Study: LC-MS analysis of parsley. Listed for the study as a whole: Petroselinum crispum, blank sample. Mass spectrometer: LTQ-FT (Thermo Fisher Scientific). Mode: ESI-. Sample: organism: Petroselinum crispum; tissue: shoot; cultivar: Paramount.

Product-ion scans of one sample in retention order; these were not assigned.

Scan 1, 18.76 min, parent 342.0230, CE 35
vs (> 70 %) | 174.9646, 178.9335
m (10–30 %) | 113.0739, 143.0159, 161.0989
w (≤ 10 %) | 101.0351, 118.9127, 180.0023, 294.9724, 296.1777

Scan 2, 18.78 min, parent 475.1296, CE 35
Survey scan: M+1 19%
vs (> 70 %) | 384.9883, 457.1046
s (30–70 %) | 299.1059, 303.0149, 377.1341, 387.0339, 412.0587, 456.3079
m (10–30 %) | 251.0315, 255.0282, 313.3455, 341.3964, 345.1402, 371.1083, 375.9010, 445.3208
w (≤ 10 %) | 355.1342, 431.2536

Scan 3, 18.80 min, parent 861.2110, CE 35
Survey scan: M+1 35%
vs (> 70 %) | 549.0366, 652.7808, 668.0923, 715.4527
s (30–70 %) | 685.2143

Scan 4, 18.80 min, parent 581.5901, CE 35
vs (> 70 %) | 404.9924
m (10–30 %) | 399.9725, 406.0209, 406.9406, 409.1711, 452.4648, 537.3329, 563.9305
w (≤ 10 %) | 287.1387, 301.2176, 359.9655, 398.0134, 423.4086, 562.7287

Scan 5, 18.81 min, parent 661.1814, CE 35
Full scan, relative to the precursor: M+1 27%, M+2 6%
vs (> 70 %) | 630.2170
s (30–70 %) | 472.2204, 586.4005, 644.0829
m (10–30 %) | 471.1574, 514.3911, 528.2359, 585.2018, 602.4147, 620.0414, 629.0042
w (≤ 10 %) | 436.2277, 466.2316, 532.8521, 568.2519, 573.2154, 601.6640, 617.6352

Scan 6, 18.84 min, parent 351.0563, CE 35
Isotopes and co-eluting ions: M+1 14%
vs (> 70 %) | 175.0561
s (30–70 %) | 307.0742
m (10–30 %) | 332.9830
w (≤ 10 %) | 258.9906, 261.2139, 279.1327, 305.1302, 322.1880, 334.2937, 336.0353

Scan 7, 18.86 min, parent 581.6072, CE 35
vs (> 70 %) | 405.0792
s (30–70 %) | 447.1489, 452.2410, 521.9488, 534.9637
m (10–30 %) | 300.9495, 399.9179, 403.0571, 449.8632, 497.0253
w (≤ 10 %) | 332.9758, 342.8499, 401.0048, 508.6824, 520.8694, 563.1084

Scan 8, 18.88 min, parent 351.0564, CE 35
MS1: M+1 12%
vs (> 70 %) | 175.1033
m (10–30 %) | 126.9784, 133.0681, 221.0696, 261.0749, 267.8600, 333.1146
w (≤ 10 %) | 201.0736, 234.9204, 256.9744, 281.1900, 305.1458, 308.2929, 319.1017, 322.7062

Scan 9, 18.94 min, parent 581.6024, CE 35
vs (> 70 %) | 404.9250, 562.9533
s (30–70 %) | 347.3655, 400.2495, 482.9982
m (10–30 %) | 229.2759, 232.0284, 340.3815, 375.1811, 385.1321, 389.0935, 476.2436, 491.2399, 510.0149, 521.1795, 535.2186, 538.1818, 556.3655

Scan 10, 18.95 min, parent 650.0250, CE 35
vs (> 70 %) | 515.6517
s (30–70 %) | 385.8196, 443.6575, 521.0932
m (10–30 %) | 282.8886, 306.9574, 399.3264, 415.3925, 476.1468, 503.6857, 517.1683, 588.5457, 589.3330, 605.9711, 630.2173

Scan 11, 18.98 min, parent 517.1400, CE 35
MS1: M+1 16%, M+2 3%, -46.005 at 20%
vs (> 70 %) | 175.0156
m (10–30 %) | 343.1987
w (≤ 10 %) | 357.2291, 449.3857

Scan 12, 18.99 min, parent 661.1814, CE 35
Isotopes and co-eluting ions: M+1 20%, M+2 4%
vs (> 70 %) | 629.3020
s (30–70 %) | 471.2365
m (10–30 %) | 513.3141, 567.1941, 585.3016, 643.2613
w (≤ 10 %) | 453.0259, 495.2683, 601.2119, 619.1733
